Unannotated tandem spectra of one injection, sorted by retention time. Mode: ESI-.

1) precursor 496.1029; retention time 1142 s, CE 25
88.7565 = 22, 97.4783 = 45, 107.5628 = 25, 138.3981 = 21, 141.7471 = 22, 150.3622 = 23, 168.6550 = 21, 374.5484 = 27,
458.1326 = 100, 460.1277 = 67, 496.1046 = 99

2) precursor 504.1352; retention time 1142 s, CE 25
81.0493 = 15, 83.8791 = 15, 100.0207 = 17, 224.2810 = 21, 248.1009 = 16, 266.1166 = 17, 299.6856 = 17, 458.1286 = 100

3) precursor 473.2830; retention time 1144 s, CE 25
119.1232 = 5, 167.9137 = 5, 178.9933 = 6, 205.0705 = 5, 473.2825 = 100

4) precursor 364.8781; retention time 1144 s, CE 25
92.9267 = 100, 102.9557 = 58, 109.9433 = 10, 178.9858 = 11, 228.9032 = 22

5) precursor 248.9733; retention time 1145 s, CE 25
112.9844 = 2, 248.9731 = 100

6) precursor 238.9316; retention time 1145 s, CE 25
81.0675 = 3, 101.0720 = 4, 102.9556 = 100, 112.9840 = 7, 142.9746 = 4, 160.8407 = 6, 195.1390 = 7

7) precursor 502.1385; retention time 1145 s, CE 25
137.9556 = 14, 145.0078 = 13, 172.1331 = 15, 220.8531 = 36, 295.8737 = 13, 317.2914 = 14, 355.9749 = 16, 456.1328 = 100

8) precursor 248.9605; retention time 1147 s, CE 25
112.9843 = 100

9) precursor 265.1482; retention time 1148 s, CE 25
96.9580 = 7, 96.9999 = 2, 265.1479 = 100

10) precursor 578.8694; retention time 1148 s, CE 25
97.4768 = 40, 102.9551 = 100, 105.9121 = 38, 360.6168 = 31

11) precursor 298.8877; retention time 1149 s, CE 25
94.9237 = 100, 102.9549 = 30, 104.9521 = 25, 138.9416 = 6, 199.0800 = 7, 252.9963 = 9, 261.7975 = 7, 262.8956 = 10

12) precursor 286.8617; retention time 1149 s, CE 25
92.9267 = 100, 97.4759 = 9, 102.9548 = 8, 139.5797 = 6, 226.4373 = 6, 233.5561 = 6

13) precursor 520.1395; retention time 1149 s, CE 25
118.9756 = 60, 379.2343 = 49, 409.1404 = 68, 411.1350 = 100, 427.6515 = 50, 484.1630 = 85, 490.6659 = 55

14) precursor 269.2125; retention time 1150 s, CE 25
92.9260 = 24, 94.9230 = 16, 108.9434 = 5, 149.0959 = 13, 150.8854 = 6, 152.8822 = 11, 197.1909 = 5, 269.2122 = 100

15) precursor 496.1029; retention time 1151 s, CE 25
90.0314 = 30, 222.8495 = 37, 458.1317 = 100, 460.1285 = 66, 496.1030 = 62

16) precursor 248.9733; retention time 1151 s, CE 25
112.9843 = 2, 248.9731 = 100

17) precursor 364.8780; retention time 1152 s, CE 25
92.9266 = 100, 97.4755 = 20, 97.4814 = 17, 102.9554 = 55, 228.9024 = 18

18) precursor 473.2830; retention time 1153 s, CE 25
91.0064 = 6, 157.7191 = 6, 473.2821 = 100

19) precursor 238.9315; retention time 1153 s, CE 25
102.9555 = 100, 112.9843 = 9, 195.1389 = 11

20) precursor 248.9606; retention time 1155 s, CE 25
112.9844 = 100

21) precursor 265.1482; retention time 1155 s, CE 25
96.9584 = 7, 107.0843 = 3, 140.0400 = 3, 155.0560 = 3, 254.0620 = 3, 265.1479 = 100

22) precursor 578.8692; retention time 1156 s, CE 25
102.9551 = 100, 112.9835 = 52, 153.8302 = 32, 238.9316 = 74, 296.3142 = 32, 402.3983 = 30, 553.8746 = 37

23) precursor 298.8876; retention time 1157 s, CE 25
94.9237 = 100, 102.9552 = 20, 104.9522 = 23, 140.9819 = 5, 239.0407 = 8, 262.8927 = 7

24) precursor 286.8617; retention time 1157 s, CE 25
92.9266 = 100, 102.9553 = 8, 150.8862 = 7, 266.0101 = 6

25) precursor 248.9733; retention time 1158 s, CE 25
112.9844 = 2, 248.9731 = 100

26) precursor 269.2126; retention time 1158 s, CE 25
92.9268 = 34, 94.9230 = 18, 152.8820 = 7, 225.2213 = 8, 269.2126 = 100

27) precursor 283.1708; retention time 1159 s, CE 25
107.0484 = 100, 163.1126 = 79, 212.1948 = 44, 236.8182 = 45

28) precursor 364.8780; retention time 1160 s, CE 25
84.8774 = 10, 92.9266 = 100, 102.9550 = 53, 145.0809 = 11, 228.9021 = 24

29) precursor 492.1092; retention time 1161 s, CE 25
113.9829 = 5, 202.8449 = 6, 220.8529 = 29, 228.1797 = 5, 375.3742 = 6, 381.1058 = 8, 383.1038 = 14, 456.1319 = 100,
489.7721 = 5, 492.1115 = 33

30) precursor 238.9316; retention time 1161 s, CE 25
82.9852 = 5, 102.9556 = 100, 112.9846 = 4, 123.8969 = 5, 129.0426 = 4, 145.0823 = 4, 179.2048 = 4, 195.1387 = 8,
195.1750 = 5

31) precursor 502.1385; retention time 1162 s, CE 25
81.9263 = 13, 82.0049 = 15, 102.9098 = 12, 220.8530 = 45, 286.1202 = 17, 352.2694 = 15, 456.1325 = 100

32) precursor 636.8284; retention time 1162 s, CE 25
84.0045 = 38, 102.9551 = 94, 228.9026 = 77, 235.2699 = 36, 238.9311 = 56, 296.8912 = 96, 580.7310 = 87, 580.8194 = 100

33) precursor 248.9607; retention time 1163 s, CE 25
112.9843 = 100

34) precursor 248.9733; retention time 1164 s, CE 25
112.9843 = 2, 248.9731 = 100

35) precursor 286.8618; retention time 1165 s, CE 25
92.9266 = 100, 102.9551 = 7, 159.9774 = 6

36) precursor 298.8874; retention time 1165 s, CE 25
77.9743 = 6, 82.0081 = 7, 94.9236 = 100, 102.9551 = 25, 104.9524 = 22, 262.8938 = 11

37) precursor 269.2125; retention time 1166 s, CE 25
92.9259 = 27, 92.9312 = 9, 94.9230 = 26, 107.0490 = 8, 144.8112 = 8, 149.0965 = 12, 149.9813 = 6, 150.8867 = 7,
182.9883 = 6, 210.9278 = 7, 219.7750 = 6, 269.2124 = 100

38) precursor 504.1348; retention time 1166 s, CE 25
93.9382 = 16, 211.0402 = 14, 216.2096 = 18, 222.8500 = 35, 231.9311 = 35, 247.9124 = 13, 266.9876 = 15, 291.7390 = 14,
340.8654 = 18, 396.4543 = 18, 458.1284 = 100

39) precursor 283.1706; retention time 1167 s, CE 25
107.0488 = 94, 149.8525 = 43, 163.1120 = 100, 184.2061 = 45, 265.1803 = 49

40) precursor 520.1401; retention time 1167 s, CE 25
127.8699 = 53, 162.8224 = 43, 296.1060 = 37, 409.1371 = 42, 411.1338 = 100, 484.1652 = 61

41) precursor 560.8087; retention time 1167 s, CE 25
94.9231 = 100, 97.4783 = 94, 108.2478 = 80, 145.3968 = 88, 288.8594 = 84

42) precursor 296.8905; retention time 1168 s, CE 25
92.9266 = 100, 102.9555 = 62, 160.9142 = 7

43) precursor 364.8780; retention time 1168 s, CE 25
85.1206 = 14, 92.9265 = 100, 102.9556 = 73, 111.8583 = 13, 228.9022 = 28, 336.4035 = 13

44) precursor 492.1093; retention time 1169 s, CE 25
154.8340 = 6, 220.8526 = 24, 381.1034 = 6, 383.1008 = 9, 456.1321 = 100, 456.2807 = 5, 492.1081 = 34

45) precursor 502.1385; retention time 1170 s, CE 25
139.0473 = 11, 150.9946 = 13, 220.8526 = 31, 297.2000 = 12, 330.8269 = 11, 456.1332 = 100

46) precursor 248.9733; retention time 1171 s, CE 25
112.9843 = 2, 248.9731 = 100

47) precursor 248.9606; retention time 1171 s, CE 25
112.9844 = 100

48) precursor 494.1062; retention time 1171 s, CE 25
114.8638 = 8, 220.8537 = 16, 221.9029 = 16, 222.8504 = 28, 223.2771 = 8, 357.0516 = 8, 383.1011 = 10, 456.1315 = 48,
458.1299 = 100, 470.8504 = 10, 494.1066 = 63

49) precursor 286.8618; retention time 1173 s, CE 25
92.9266 = 100, 102.9552 = 10, 150.8852 = 8, 161.0415 = 4, 247.8711 = 5

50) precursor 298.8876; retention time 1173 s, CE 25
94.9237 = 100, 102.9548 = 21, 104.9524 = 28, 262.8930 = 8, 282.0299 = 8

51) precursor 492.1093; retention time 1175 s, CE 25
112.1509 = 5, 130.8644 = 6, 137.0710 = 5, 220.8536 = 25, 281.9137 = 6, 354.7981 = 5, 381.1054 = 6, 383.1030 = 13,
456.1331 = 100, 492.1078 = 40

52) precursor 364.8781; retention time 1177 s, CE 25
92.9267 = 100, 102.9551 = 44, 112.8999 = 10, 145.9304 = 11, 200.9315 = 11, 228.9019 = 17

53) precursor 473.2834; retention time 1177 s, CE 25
85.8210 = 6, 97.4802 = 10, 268.7280 = 6, 351.5683 = 5, 473.2820 = 100

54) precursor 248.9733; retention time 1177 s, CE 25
112.9843 = 2, 248.9731 = 100

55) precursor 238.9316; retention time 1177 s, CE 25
102.9556 = 100, 112.9843 = 11, 187.0094 = 4, 195.1387 = 11

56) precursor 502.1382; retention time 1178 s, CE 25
102.9549 = 14, 105.9376 = 9, 220.8527 = 38, 456.1314 = 100

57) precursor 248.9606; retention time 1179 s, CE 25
112.9844 = 100

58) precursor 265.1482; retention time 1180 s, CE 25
96.9584 = 7, 130.8564 = 3, 220.8186 = 5, 237.3002 = 3, 265.1478 = 100

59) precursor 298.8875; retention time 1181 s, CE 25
94.9236 = 100, 102.9551 = 18, 104.9522 = 29, 220.0488 = 7

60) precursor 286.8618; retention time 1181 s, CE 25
92.9266 = 100, 97.4796 = 17, 102.9553 = 10, 118.1950 = 7, 152.0654 = 5, 281.3939 = 6

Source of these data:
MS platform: Thermo Q Exactive Orbitrap
Preparation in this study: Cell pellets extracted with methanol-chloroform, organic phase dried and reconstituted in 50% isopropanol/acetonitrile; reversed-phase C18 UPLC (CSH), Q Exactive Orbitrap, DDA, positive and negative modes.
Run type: pooled QC
Method: negative ion mode
This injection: sample source: Renal cancer cells (RCC4) Factor Value[Ion; material: Renal cancer cells (RCC4)
Project: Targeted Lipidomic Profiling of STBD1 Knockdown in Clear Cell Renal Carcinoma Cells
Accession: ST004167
